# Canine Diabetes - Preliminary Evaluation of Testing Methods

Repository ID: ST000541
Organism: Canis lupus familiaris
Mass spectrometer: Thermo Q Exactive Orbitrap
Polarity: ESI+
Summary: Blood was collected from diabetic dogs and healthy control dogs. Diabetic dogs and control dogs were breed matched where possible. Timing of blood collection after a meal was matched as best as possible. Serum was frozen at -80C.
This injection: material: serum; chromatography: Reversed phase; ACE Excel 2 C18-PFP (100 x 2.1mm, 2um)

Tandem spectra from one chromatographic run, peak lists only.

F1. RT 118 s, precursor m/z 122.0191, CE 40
56.965  26
61.040  22
78.997  5
84.960  100
95.049  4
97.008  25
102.970  26
105.003  4
122.019  46

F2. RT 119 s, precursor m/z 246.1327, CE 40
56.142  15
58.859  15
63.323  14
84.081  100
117.833  16
118.235  18
246.133  73

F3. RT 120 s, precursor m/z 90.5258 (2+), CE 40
56.965  100
58.505  7
67.510  43
76.515  58
79.018  8
85.520  9
88.023  12

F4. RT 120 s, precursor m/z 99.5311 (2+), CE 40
56.965  100
58.505  8
67.510  42
71.049  5
72.044  11
76.515  53
77.013  7
79.018  22
85.520  17
88.023  22
97.007  16

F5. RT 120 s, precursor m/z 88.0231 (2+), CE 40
56.965  100
58.505  6
60.045  4
67.510  37
76.515  47
79.018  7
85.521  12
88.023  9

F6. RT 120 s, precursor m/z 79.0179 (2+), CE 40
56.965  100
58.505  5
67.510  34
76.515  46
85.521  7

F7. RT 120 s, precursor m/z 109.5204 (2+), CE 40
56.965  100
67.029  5
67.055  6
76.515  7
82.065  22
89.007  13
98.012  36
107.018  5
115.007  13
133.017  23
151.028  8

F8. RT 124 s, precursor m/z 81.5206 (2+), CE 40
56.965  100
60.958  17
67.510  47
69.507  9
76.515  52
78.512  9
85.520  7

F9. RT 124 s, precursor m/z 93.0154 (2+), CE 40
56.704  4
56.965  100
57.034  21
60.958  96
69.507  50
75.026  10
76.516  5
78.512  53
84.960  34
87.517  6
91.010  11
95.049  7
98.347  5
104.245  4
111.047  5
136.541  4

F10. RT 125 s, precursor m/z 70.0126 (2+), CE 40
56.965  100
67.510  36
76.515  44
85.520  10

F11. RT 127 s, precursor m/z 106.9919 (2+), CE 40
51.797  4
54.036  4
56.965  15
60.958  15
71.929  5
73.690  4
78.997  6
79.054  28
84.015  5
87.924  5
88.953  28
97.008  100

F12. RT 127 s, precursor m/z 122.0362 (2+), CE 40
56.965  71
61.040  12
67.510  19
69.034  7
76.515  22
79.018  26
84.960  100
85.520  7
88.023  34
97.008  27
97.028  6
99.003  6
102.970  24
105.003  17
161.012  8

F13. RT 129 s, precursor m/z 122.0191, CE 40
56.965  25
61.040  7
78.997  5
84.960  100
97.008  21
102.970  24
105.003  8
122.019  44

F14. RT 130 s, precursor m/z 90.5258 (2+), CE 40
56.965  100
58.505  7
67.510  42
76.515  53
79.018  7
85.521  9
88.023  11

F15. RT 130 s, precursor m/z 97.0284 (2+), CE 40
55.018  14
55.055  4
56.965  100
67.510  15
69.034  25
69.045  6
72.937  5
76.515  50
77.013  14
78.997  25
79.018  12
79.054  4
80.013  16
83.523  11
85.520  31
86.018  6
88.023  16
97.029  53

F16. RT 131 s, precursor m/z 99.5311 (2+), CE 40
56.965  100
58.505  8
67.510  53
71.049  6
72.044  9
76.515  58
77.013  5
79.018  25
85.520  19
86.018  5
88.023  35
97.008  16

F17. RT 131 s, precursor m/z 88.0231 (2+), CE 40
56.965  100
58.505  7
67.510  40
76.515  50
79.018  7
85.521  10
88.023  11

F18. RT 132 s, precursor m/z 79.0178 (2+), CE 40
56.965  100
58.505  6
67.510  40
76.515  47
85.521  6

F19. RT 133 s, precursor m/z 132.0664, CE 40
69.070  21
86.096  100

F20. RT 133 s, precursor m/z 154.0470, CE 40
55.935  70
56.942  14
56.965  16
72.937  58
78.997  14
80.887  10
90.948  62
97.008  100
99.003  56
108.958  13
109.076  12
118.943  12
125.002  21
135.945  15
136.953  14

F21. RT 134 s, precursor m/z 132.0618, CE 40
69.070  20
86.096  100

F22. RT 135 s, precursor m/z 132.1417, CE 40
69.070  19
86.096  100

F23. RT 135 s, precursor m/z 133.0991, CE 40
69.070  20
86.097  100
87.100  16

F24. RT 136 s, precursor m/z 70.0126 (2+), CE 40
56.965  100
67.510  32
76.515  45

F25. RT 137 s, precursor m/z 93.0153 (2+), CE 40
52.363  4
54.092  5
56.965  100
57.034  10
60.502  6
60.958  84
67.510  10
69.507  41
78.512  56
81.015  7
84.960  41
87.517  5
89.395  5
90.020  5
91.010  7
91.192  6
102.970  17
120.981  7

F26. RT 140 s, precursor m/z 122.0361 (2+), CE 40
56.965  100
58.505  5
61.040  7
67.510  25
69.034  8
76.515  34
79.018  21
84.960  32
85.520  7
88.023  29
97.008  10
97.991  6
102.970  8
105.003  4
116.002  7
161.011  14
179.022  8

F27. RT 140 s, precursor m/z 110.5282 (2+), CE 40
56.965  100
67.510  19
69.034  10
76.515  31
79.018  10
85.521  8
88.023  11
97.991  5
116.002  6
161.012  15
179.022  5

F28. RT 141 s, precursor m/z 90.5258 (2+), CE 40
56.965  100
58.505  9
67.510  50
76.515  52
79.018  9
85.521  7
88.023  11

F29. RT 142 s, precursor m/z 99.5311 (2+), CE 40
56.965  100
58.505  5
67.510  36
71.049  6
72.044  10
76.515  54
77.013  5
79.018  19
85.520  24
88.023  30
97.008  15

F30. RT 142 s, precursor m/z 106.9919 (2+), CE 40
56.965  16
60.958  12
79.054  18
88.953  21
97.008  100
125.012  5

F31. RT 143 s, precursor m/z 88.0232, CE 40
56.965  100
79.018  7
88.023  8

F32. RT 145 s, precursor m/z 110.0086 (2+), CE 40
55.054  8
56.965  100
67.054  14
67.510  15
76.515  40
79.018  35
82.065  8
83.049  11
85.520  11
88.023  50
90.904  9
94.980  7
97.008  10
162.534  7
203.341  7
206.355  7

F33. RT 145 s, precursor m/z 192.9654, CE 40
56.965  85
84.960  100
95.086  19
120.981  21
188.924  29

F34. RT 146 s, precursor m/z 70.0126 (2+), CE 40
56.965  100
67.510  45
76.515  41
85.521  4

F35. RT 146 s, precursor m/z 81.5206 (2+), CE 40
56.965  100
58.505  5
60.958  19
67.510  38
69.507  9
76.515  49
78.512  8
85.521  6

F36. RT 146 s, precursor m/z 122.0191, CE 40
56.965  31
61.040  16
78.997  4
79.018  8
84.960  100
88.023  15
97.008  20
99.003  6
102.970  24
105.003  7
122.019  42

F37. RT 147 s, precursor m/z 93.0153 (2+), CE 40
56.965  100
57.034  20
58.029  4
60.958  97
67.510  7
69.507  55
75.026  9
76.515  7
78.512  74
81.015  5
84.960  45
90.020  6
91.010  10
95.049  5
102.970  10
120.981  6
131.826  5
140.165  4

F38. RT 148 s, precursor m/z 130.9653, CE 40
84.960  5
86.096  100

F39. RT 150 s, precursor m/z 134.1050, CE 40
86.097  35
87.100  100
88.103  5

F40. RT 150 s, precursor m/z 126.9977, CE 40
56.965  26
78.997  4
84.960  100
86.993  5
90.903  4
97.008  28
99.003  50
100.024  7
102.970  23
105.003  9
118.034  6
120.981  11
123.014  6

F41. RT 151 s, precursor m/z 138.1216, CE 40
91.113  100

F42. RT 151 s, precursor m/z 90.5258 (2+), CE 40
56.965  100
58.505  6
67.510  42
76.515  62
79.018  7
85.521  10
88.023  11

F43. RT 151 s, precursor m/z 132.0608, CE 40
86.096  100

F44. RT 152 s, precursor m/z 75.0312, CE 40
56.050  14
56.965  100
57.023  9
57.034  71
58.005  18
58.029  63
61.010  9
63.010  8
72.937  10

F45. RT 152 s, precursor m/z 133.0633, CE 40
86.096  100
87.100  12

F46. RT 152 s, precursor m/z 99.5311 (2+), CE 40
56.965  100
67.510  45
71.049  5
72.045  13
76.515  61
79.018  24
85.520  16
86.018  4
88.023  37
97.008  19
97.028  4

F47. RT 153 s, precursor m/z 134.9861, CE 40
86.096  100
87.100  25
88.103  24
88.952  5
97.008  21

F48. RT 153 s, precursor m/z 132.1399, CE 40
86.096  100

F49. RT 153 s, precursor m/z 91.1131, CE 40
56.965  100
79.018  7
88.023  9

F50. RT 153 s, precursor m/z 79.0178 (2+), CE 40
56.965  100
58.505  4
67.510  33
76.515  47
85.520  8

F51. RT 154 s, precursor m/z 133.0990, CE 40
86.097  100
87.100  12

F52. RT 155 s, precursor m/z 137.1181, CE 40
56.943  5
72.937  8
90.948  14
91.113  100
108.958  6

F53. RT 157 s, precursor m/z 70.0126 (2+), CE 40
56.965  100
67.510  40
76.515  44
85.521  4

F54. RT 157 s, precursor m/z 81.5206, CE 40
56.965  100
60.958  17

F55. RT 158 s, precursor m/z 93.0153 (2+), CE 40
51.836  4
54.069  4
56.965  100
57.034  10
58.029  6
60.958  92
63.318  4
63.724  5
67.510  6
69.507  68
75.026  19
78.512  51
84.960  46
87.517  8
90.019  7
91.010  21
102.970  9
145.638  4

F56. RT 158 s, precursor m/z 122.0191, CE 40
56.965  35
61.040  17
78.997  4
79.018  14
84.960  100
88.023  23
97.008  22
99.003  4
102.970  29
105.003  8
122.019  39

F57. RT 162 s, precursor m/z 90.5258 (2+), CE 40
56.965  100
58.505  6
67.510  41
76.515  58
79.018  7
85.520  8
88.023  11

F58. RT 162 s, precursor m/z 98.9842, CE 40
56.965  100
71.049  4
79.018  26
88.023  26
97.008  23
98.984  51

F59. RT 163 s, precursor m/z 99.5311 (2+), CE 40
56.965  100
58.505  6
67.510  39
72.044  8
76.515  55
77.013  4
78.997  4
79.018  19
85.521  19
88.023  35
97.008  19
97.029  6

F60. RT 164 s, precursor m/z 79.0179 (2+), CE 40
56.965  100
58.505  5
67.510  37
76.515  52
85.520  9

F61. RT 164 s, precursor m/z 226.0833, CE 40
62.958  37
72.937  62
84.960  49
90.948  41
90.976  54
113.963  100
131.974  80

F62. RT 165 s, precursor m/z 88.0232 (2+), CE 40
56.965  100
58.505  5
67.510  35
76.515  48
79.018  7
85.521  12
88.023  10

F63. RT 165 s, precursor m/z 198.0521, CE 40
54.919  21
127.802  20
162.557  21
174.985  100
181.025  91

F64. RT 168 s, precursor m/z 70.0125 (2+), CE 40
56.965  100
58.505  5
67.510  35
76.515  50
85.521  10

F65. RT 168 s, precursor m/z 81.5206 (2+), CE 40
56.965  100
58.505  6
60.958  17
67.510  49
69.507  7
76.515  51
78.512  11
85.521  7

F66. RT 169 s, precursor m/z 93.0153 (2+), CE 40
56.965  92
57.034  9
60.502  5
60.958  100
65.650  4
67.510  4
69.507  48
75.026  8
76.515  4
78.512  55
81.015  5
84.960  32
87.517  7
90.020  7
91.010  15
102.970  4
141.646  4
153.516  4

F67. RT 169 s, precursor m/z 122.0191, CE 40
56.965  27
61.040  18
79.018  7
84.960  100
88.023  12
97.008  18
102.970  24
105.003  7
122.019  33

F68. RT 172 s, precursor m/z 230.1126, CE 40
70.065  100
167.884  22
177.009  24
184.107  97

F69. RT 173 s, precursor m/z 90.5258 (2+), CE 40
56.965  100
58.505  7
67.510  45
76.515  53
79.018  8
85.520  10
88.023  12

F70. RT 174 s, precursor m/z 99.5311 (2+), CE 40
56.965  100
58.505  9
67.510  42
72.044  9
76.515  57
79.018  20
85.520  20
88.023  37
97.008  18
97.029  5

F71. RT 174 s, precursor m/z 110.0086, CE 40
56.965  100
79.018  41
88.023  62
97.008  12

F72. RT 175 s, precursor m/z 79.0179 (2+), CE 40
56.965  100
58.505  5
67.510  34
76.515  48
85.521  9

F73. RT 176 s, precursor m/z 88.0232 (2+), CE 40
56.965  100
58.505  4
67.510  36
76.515  49
79.018  7
85.521  13
88.023  11

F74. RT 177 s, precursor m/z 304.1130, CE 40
150.053  21
151.125  20
172.072  100
215.794  19
